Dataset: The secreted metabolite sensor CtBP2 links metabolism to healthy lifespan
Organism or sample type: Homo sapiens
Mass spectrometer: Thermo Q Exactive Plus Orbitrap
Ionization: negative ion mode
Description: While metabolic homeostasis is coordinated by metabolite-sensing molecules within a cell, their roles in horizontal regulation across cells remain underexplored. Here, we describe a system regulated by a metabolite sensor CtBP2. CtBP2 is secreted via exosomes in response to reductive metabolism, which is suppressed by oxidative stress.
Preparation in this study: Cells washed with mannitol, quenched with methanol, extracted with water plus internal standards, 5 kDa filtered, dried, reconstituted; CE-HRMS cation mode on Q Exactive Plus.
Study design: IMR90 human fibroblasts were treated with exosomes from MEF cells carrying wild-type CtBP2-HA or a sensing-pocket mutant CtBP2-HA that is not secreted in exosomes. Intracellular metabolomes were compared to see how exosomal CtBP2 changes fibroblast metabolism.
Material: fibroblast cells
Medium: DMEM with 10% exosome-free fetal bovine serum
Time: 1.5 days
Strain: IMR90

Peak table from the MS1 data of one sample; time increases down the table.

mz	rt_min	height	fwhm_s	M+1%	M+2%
214.006	11.68	5.0e3	5	-	-
241.093	11.72	1.9e4	121	-	-
76.970	11.73	1.6e4	3	-	-
87.009	11.73	9.5e3	13	-	-
176.936	11.75	3.7e4	3	-	-
409.145	11.76	5.2e3	88	30	-
75.562	11.77	2.0e4	13	-	-
144.992	11.79	6.0e3	27	-	-
98.974	11.80	8.0e3	3	-	-
196.950	11.80	5.4e3	80	-	-
182.075	11.80	4.9e3	77	-	-
108.996	11.82	3.9e4	3	-	-
94.981	11.83	5.0e4	9	-	-
76.970	11.83	2.0e4	6	-	-
108.996	11.86	4.1e4	4	-	-
261.073	11.86	3.7e4	5	-	-
76.970	11.89	1.9e4	7	-	-
308.978	11.91	1.2e4	5	-	-
176.936	11.94	4.4e4	2	-	-
338.988	11.94	7.3e3	5	-	-
294.927	11.94	4.9e3	11	-	-
108.996	11.95	3.8e4	3	-	-
94.981	11.96	5.1e4	7	-	-
189.504	11.97	4.9e3	6	-	-
75.562	11.98	2.0e4	7	-	-
380.015	11.98	1.2e4	6	12	-
76.970	11.99	1.9e4	2	-	-
423.161	11.99	5.3e3	50	-	-
94.981	12.00	5.3e4	2	-	-
76.970	12.03	1.7e4	4	-	-
188.056	12.06	3.1e4	5	10	-
286.033	12.06	6.7e3	5	-	-
384.010	12.06	6.0e3	5	-	-
426.022	12.07	1.4e4	6	17	-
207.012	12.07	5.1e3	84	-	-
555.994	12.09	6.6e3	8	-	-
94.981	12.11	4.9e4	11	-	-
176.936	12.11	4.6e4	12	-	-
108.996	12.12	4.4e4	13	-	-
155.002	12.12	1.4e4	28	-	-
98.974	12.12	8.5e3	21	-	-
175.998	12.13	1.8e4	5	-	-
450.981	12.13	8.4e3	5	-	-
96.960	12.14	1.1e4	15	-	-
646.935	12.14	5.0e3	4	-	-
353.004	12.15	3.3e4	5	8	-
273.038	12.15	7.0e3	5	-	-
176.936	12.18	4.3e4	6	-	-
76.970	12.18	2.0e4	7	-	-
144.992	12.18	5.7e3	38	-	-
243.062	12.18	4.8e3	5	-	-
75.561	12.19	2.0e4	10	-	-
261.072	12.19	9.6e3	5	18	-
80.963	12.20	5.6e3	19	-	-
94.981	12.22	4.4e4	3	-	-
76.970	12.23	1.8e4	4	-	-
94.980	12.24	4.2e4	4	-	-
254.991	12.26	2.4e4	5	8	-
608.835	12.27	6.2e3	54	-	-
352.967	12.27	5.8e3	5	-	-
548.921	12.27	4.8e3	4	-	-
216.928	12.28	1.3e4	151	-	-
108.996	12.29	3.8e4	2	-	-
94.981	12.31	4.5e4	4	-	-
76.970	12.31	1.9e4	6	-	-
98.974	12.31	8.8e3	6	-	-
80.963	12.31	5.4e3	17	-	-
510.858	12.33	9.1e3	87	-	-
176.936	12.34	4.0e4	7	-	-
684.830	12.36	7.3e3	87	-	-
174.947	12.37	4.6e4	34	-	-
176.936	12.37	4.2e4	2	-	-
108.996	12.37	4.0e4	8	-	-
75.562	12.38	2.0e4	28	-	-
94.981	12.40	5.6e4	5	-	-
76.970	12.40	1.8e4	7	-	-
399.009	12.40	1.7e4	6	11	-
199.001	12.40	1.1e4	6	12	-
412.882	12.40	9.1e3	88	-	-
555.993	12.40	4.9e3	4	-	-
496.986	12.40	4.8e3	6	-	-
158.925	12.43	1.3e4	15	-	-
181.072	12.44	5.1e4	29	-	-
155.002	12.45	1.3e4	15	-	-
96.968	12.45	6.2e3	5	-	-
158.925	12.50	1.1e4	5	-	-
174.947	12.51	3.4e4	3	-	-
108.996	12.53	3.3e4	3	-	-
94.981	12.54	4.8e4	7	-	-
368.999	12.54	2.4e4	6	10	-
183.996	12.54	7.9e3	5	-	-
176.936	12.55	4.1e4	11	-	-
76.970	12.55	1.9e4	7	-	-
168.991	12.57	1.6e4	3	-	-
302.010	12.57	6.9e3	6	-	-
436.965	12.58	2.1e4	6	9	-
534.942	12.58	7.9e3	5	-	-
338.988	12.59	6.4e4	6	7	3
259.022	12.60	5.1e3	6	-	-
632.919	12.60	4.9e3	5	-	-
229.046	12.61	1.7e4	2	-	-
98.974	12.62	8.8e3	25	-	-
94.981	12.63	4.9e4	4	-	-
108.996	12.63	4.0e4	12	-	-
76.970	12.63	2.1e4	5	-	-
247.057	12.64	8.7e4	6	9	-
229.046	12.64	2.5e4	4	12	-
123.025	12.64	1.5e4	5	-	-
443.011	12.64	8.7e3	5	16	-
540.987	12.64	6.5e3	5	-	-
345.034	12.65	2.6e4	5	10	-
113.036	12.65	1.8e4	5	-	-
94.981	12.69	5.2e4	6	-	-
176.936	12.69	4.3e4	11	-	-
76.970	12.69	1.9e4	3	-	-
80.963	12.69	5.2e3	8	-	-
155.002	12.72	1.4e4	11	-	-
108.996	12.73	3.8e4	6	-	-
432.856	12.75	1.2e4	88	-	-
174.947	12.76	4.5e4	40	-	-
108.996	12.77	4.5e4	10	-	-
76.970	12.77	2.1e4	5	-	-
555.993	12.79	5.2e3	8	-	-
80.963	12.81	6.6e3	13	-	-
338.988	12.82	6.0e4	6	7	-
436.965	12.82	1.6e4	6	8	-
259.022	12.82	1.1e4	5	8	-
806.753	12.82	5.2e3	25	-	-
94.981	12.83	4.7e4	3	-	-
98.974	12.83	8.6e3	9	-	-
75.562	12.85	2.0e4	12	-	-
176.936	12.87	4.1e4	3	-	-
158.925	12.88	1.2e4	35	-	-
94.981	12.91	5.2e4	6	-	-
108.996	12.91	4.1e4	8	-	-
368.999	12.92	7.3e4	6	8	3
181.072	12.92	4.5e4	18	-	-
564.952	12.92	1.0e4	6	-	-
183.996	12.93	3.2e4	6	-	-
466.976	12.93	1.1e4	5	9	-
94.981	12.96	5.2e4	7	-	-
176.936	13.00	4.3e4	6	-	-
75.562	13.01	2.0e4	10	-	-
209.030	13.03	1.1e4	5	-	-
80.963	13.03	5.0e3	6	-	-
168.991	13.04	1.9e4	8	-	-
76.970	13.04	1.9e4	4	-	-
94.980	13.08	4.6e4	5	-	-
176.936	13.08	4.3e4	8	-	-
317.099	13.08	8.2e3	5	15	-
207.012	13.08	5.0e3	24	-	-
76.970	13.09	2.1e4	4	-	-
555.994	13.09	5.1e3	13	-	-
632.919	13.12	4.7e4	7	7	7
656.864	13.12	6.0e3	8	-	-
338.977	13.12	5.2e3	4	-	-
436.965	13.13	1.4e5	6	8	-
534.942	13.13	9.4e4	6	7	5
108.996	13.13	3.9e4	5	-	-
73.029	13.13	1.3e4	84	-	-
360.970	13.13	7.3e3	6	-	-
168.991	13.14	2.9e5	6	3	-
174.041	13.14	4.4e4	3	-	-
169.492	13.14	2.0e4	6	38	-
730.895	13.14	1.3e4	7	-	-
259.022	13.15	3.1e4	6	8	-
678.984	13.15	1.9e4	4	18	9
776.962	13.15	1.2e4	4	13	-
852.819	13.15	7.0e3	8	-	-
458.947	13.15	6.9e3	6	-	-
241.012	13.15	6.3e3	7	-	-
556.924	13.15	5.4e3	7	-	-
654.900	13.15	4.9e3	7	-	-
75.561	13.15	1.8e4	9	-	-
369.994	13.16	9.8e3	5	-	-
174.041	13.17	5.5e4	3	7	-
94.980	13.17	4.7e4	4	-	-
339.001	13.17	4.8e3	5	-	-
272.017	13.18	1.2e4	6	-	-
158.925	13.20	9.5e3	7	-	-
76.970	13.21	1.9e4	5	-	-
273.001	13.21	1.6e4	5	-	-
108.996	13.22	4.4e4	7	-	-
370.978	13.22	8.7e3	4	-	-
135.997	13.22	5.1e3	3	-	-
123.012	13.22	4.8e3	74	-	-
275.017	13.23	5.5e4	6	7	3
76.970	13.24	2.0e4	5	-	-
372.994	13.24	1.1e4	6	-	-
137.005	13.24	7.3e3	3	-	-
304.968	13.25	6.6e3	6	-	-
470.971	13.25	5.6e3	5	-	-
402.936	13.25	5.0e3	6	-	-
510.979	13.25	4.8e3	10	45	-
596.894	13.26	1.7e4	6	-	-
221.999	13.27	8.0e4	5	11	5
158.037	13.27	1.8e4	5	-	-
151.478	13.27	7.5e3	4	-	-
558.884	13.27	5.9e3	5	-	-
638.850	13.27	5.2e3	5	-	-
400.940	13.28	3.8e4	7	14	4
197.999	13.28	2.1e4	5	8	5
461.489	13.28	1.4e4	7	11	-
224.986	13.28	1.0e4	5	-	-
303.963	13.28	6.9e3	6	-	-
79.957	13.28	5.0e3	4	-	-
498.917	13.28	1.9e5	6	11	9
151.976	13.28	3.8e4	3	16	-
237.994	13.28	1.0e4	5	11	-
772.000	13.28	6.6e3	4	53	-
923.985	13.28	6.4e3	9	35	-
478.917	13.28	5.9e3	6	-	-
194.004	13.28	5.7e3	5	-	-
510.477	13.29	1.7e4	11	-	-
485.043	13.29	1.3e4	8	22	-
94.981	13.32	5.5e4	13	-	-
108.996	13.32	3.8e4	6	-	-
467.953	13.33	1.4e4	7	-	-
194.022	13.33	1.1e4	6	7	-
272.000	13.34	7.2e4	6	7	5
176.936	13.34	4.7e4	3	-	-
565.930	13.34	1.0e4	6	-	-
228.010	13.34	8.3e3	6	-	-
181.072	13.34	4.3e4	10	-	-
369.976	13.34	3.1e4	6	-	-
76.970	13.34	1.9e4	4	-	-
75.561	13.34	1.8e4	7	-	-
108.996	13.38	3.9e4	3	-	-
96.960	13.39	1.1e4	7	-	-
555.994	13.39	5.4e3	8	-	-
108.996	13.42	4.3e4	9	-	-
181.072	13.42	4.2e4	11	-	-
176.936	13.42	4.0e4	4	-	-
80.963	13.44	5.6e3	17	-	-
176.936	13.45	4.5e4	4	-	-
158.925	13.45	1.2e4	16	-	-
98.974	13.45	8.4e3	31	-	-
76.970	13.47	2.1e4	16	-	-
145.051	13.47	5.1e3	5	-	-
385.971	13.48	8.6e3	7	-	-
108.996	13.49	4.0e4	2	-	-
190.018	13.49	2.1e4	6	8	-
287.995	13.49	2.0e4	7	7	6
112.040	13.49	1.9e4	6	-	-
98.974	13.49	9.7e3	8	-	-
108.996	13.51	4.2e4	5	-	-
96.960	13.52	1.1e4	10	-	-
283.264	13.53	2.1e4	35	-	-
94.981	13.54	5.0e4	5	-	-
409.145	13.56	5.5e3	32	-	-
181.072	13.58	3.8e4	4	-	-
96.968	13.58	6.6e3	12	-	-
174.947	13.60	4.4e4	25	-	-
158.925	13.61	1.2e4	5	-	-
168.991	13.63	5.8e3	3	-	-
176.936	13.64	4.0e4	5	-	-
108.996	13.64	3.8e4	5	-	-
73.029	13.64	1.2e4	38	-	-
241.012	13.64	6.5e3	6	-	-
80.963	13.64	4.9e3	6	-	-
303.083	13.65	6.0e3	6	12	-
96.960	13.66	1.1e4	2	-	-
181.072	13.66	3.8e4	4	-	-
75.562	13.67	2.1e4	22	-	-
94.981	13.68	5.3e4	22	-	-
176.936	13.68	4.4e4	5	-	-
76.970	13.68	2.0e4	7	-	-
96.968	13.68	7.6e3	8	-	-
108.996	13.73	4.1e4	5	-	-
80.963	13.73	5.4e3	5	-	-
158.925	13.73	1.3e4	6	-	-
158.925	13.79	1.3e4	16	-	-
181.072	13.81	3.9e4	10	-	-
370.989	13.81	6.6e3	6	-	-
215.981	13.82	9.1e3	6	-	-
273.013	13.82	5.8e3	6	-	-
174.947	13.83	4.5e4	5	-	-
108.996	13.83	4.1e4	6	-	-
175.036	13.83	1.6e4	6	6	7
506.982	13.83	7.6e3	7	20	-
134.047	13.83	6.4e3	6	-	-
132.030	13.83	5.7e3	6	-	-
252.987	13.84	5.1e3	8	32	-
505.979	13.86	6.2e4	7	-	-
252.486	13.86	4.7e4	6	-	-
98.974	13.86	1.0e4	17	-	-
432.970	13.86	8.4e3	7	-	-
603.955	13.86	5.3e3	7	-	-
76.970	13.86	1.9e4	6	-	-
259.022	13.91	8.2e3	7	-	-
176.936	13.92	4.8e4	19	-	-
98.974	13.92	8.6e3	11	-	-
161.045	13.92	3.6e4	4	8	-
207.012	13.92	4.9e3	41	-	-
80.963	13.94	6.2e3	19	-	-
76.970	13.95	1.7e4	5	-	-
181.072	13.96	3.9e4	2	-	-
306.939	13.98	1.1e4	6	-	-
624.815	13.98	5.6e3	5	-	-
110.985	13.98	2.8e4	5	-	-
404.916	13.98	7.0e3	7	-	-
153.985	13.98	4.8e3	7	-	-
181.072	13.99	3.8e4	3	-	-
208.962	13.99	1.5e4	6	-	-
308.978	14.00	1.0e4	6	-	-
211.001	14.00	7.0e3	8	-	-
406.955	14.00	5.4e3	6	-	-
502.892	14.00	5.1e3	6	-	-
76.970	14.01	1.8e4	6	-	-
275.017	14.01	6.1e3	6	-	-
155.002	14.02	1.4e4	57	-	-
154.947	14.05	5.5e3	86	-	-
181.072	14.06	3.6e4	3	-	-
290.967	14.06	1.2e4	6	-	-
98.974	14.07	9.3e3	3	-	-
94.981	14.08	5.4e4	11	-	-
181.072	14.10	3.8e4	2	-	-
98.974	14.12	8.1e3	4	-	-
80.963	14.12	6.4e3	4	-	-
96.971	14.13	4.9e3	2	-	-
176.936	14.14	3.9e4	4	-	-
297.153	14.16	5.2e3	53	-	-
181.072	14.17	3.7e4	7	-	-
108.996	14.17	4.0e4	8	-	-
73.029	14.17	1.3e4	57	-	-
94.981	14.18	5.3e4	9	-	-
352.890	14.18	6.9e3	96	-	-
414.845	14.19	9.6e3	128	-	-
144.992	14.19	5.2e3	128	-	-
176.936	14.20	4.5e4	3	-	-
75.562	14.20	2.0e4	26	-	-
158.925	14.21	1.4e4	17	-	-
80.963	14.21	7.3e3	32	-	-
76.970	14.22	1.9e4	5	-	-
98.974	14.25	8.3e3	11	-	-
108.996	14.27	3.9e4	5	-	-
96.968	14.27	5.5e3	5	-	-
78.960	14.27	5.4e3	4	-	-
207.012	14.28	4.9e3	5	-	-
181.072	14.30	3.7e4	10	-	-
166.066	14.30	5.4e3	140	-	-
78.958	14.33	5.5e3	9	-	-
94.981	14.34	4.7e4	4	-	-
176.936	14.34	4.5e4	9	-	-
75.561	14.37	2.0e4	4	-	-
108.996	14.37	4.1e4	9	-	-
174.947	14.40	3.8e4	3	-	-
98.974	14.40	7.6e3	9	-	-
181.072	14.42	3.6e4	6	-	-
158.925	14.43	1.1e4	5	-	-
194.988	14.43	6.7e3	61	-	-
174.947	14.48	3.7e4	4	-	-
236.902	14.48	1.4e4	189	-	-
76.970	14.49	1.9e4	10	-	-
141.017	14.50	1.5e4	274	-	-
94.981	14.51	5.4e4	9	-	-
108.996	14.51	4.5e4	8	-	-
244.985	14.53	7.8e3	93	-	-
94.981	14.56	5.5e4	4	-	-
289.068	14.56	2.3e4	7	11	-
271.057	14.56	8.8e3	7	18	-
485.021	14.56	4.9e3	7	-	-
254.913	14.57	7.0e3	100	-	-
387.044	14.58	1.0e4	6	-	-
144.030	14.58	6.8e3	7	-	-
582.998	14.58	5.6e3	7	-	-
181.072	14.59	3.6e4	9	-	-
280.983	14.61	5.5e3	110	-	-
94.981	14.66	5.0e4	7	-	-
328.923	14.66	3.0e4	12	-	-
288.940	14.66	5.7e3	6	-	-
181.072	14.67	3.3e4	2	-	-
377.911	14.68	6.1e3	10	-	-
214.978	14.70	5.8e3	5	-	-
322.970	14.70	5.6e3	8	37	-
96.960	14.72	8.1e3	4	-	-
75.562	14.74	2.0e4	24	-	-
423.161	14.75	5.2e3	13	-	-
76.970	14.75	1.9e4	5	-	-
158.925	14.80	1.6e4	20	-	-
216.928	14.82	1.4e4	302	-	-
388.944	14.82	1.1e4	7	-	-
840.310	14.82	7.4e3	5	-	-
292.923	14.83	3.3e5	12	-	-
390.900	14.83	1.7e5	10	1	3
488.877	14.83	9.2e4	10	-	-
176.936	14.83	8.5e4	9	-	-
586.854	14.83	5.8e4	10	-	-
174.947	14.83	5.4e4	44	-	-
610.799	14.83	4.6e4	253	6	5
684.830	14.83	1.7e4	9	-	-
412.882	14.83	1.1e4	109	-	-
294.927	14.83	9.3e3	9	-	-
904.730	14.83	8.0e3	8	-	-
486.921	14.83	6.1e3	5	-	-
782.808	14.83	5.5e3	6	-	-
158.925	14.84	2.3e4	3	-	-
314.905	14.84	9.1e3	275	-	-
510.859	14.84	8.6e3	273	-	-
806.753	14.84	7.6e3	13	-	-
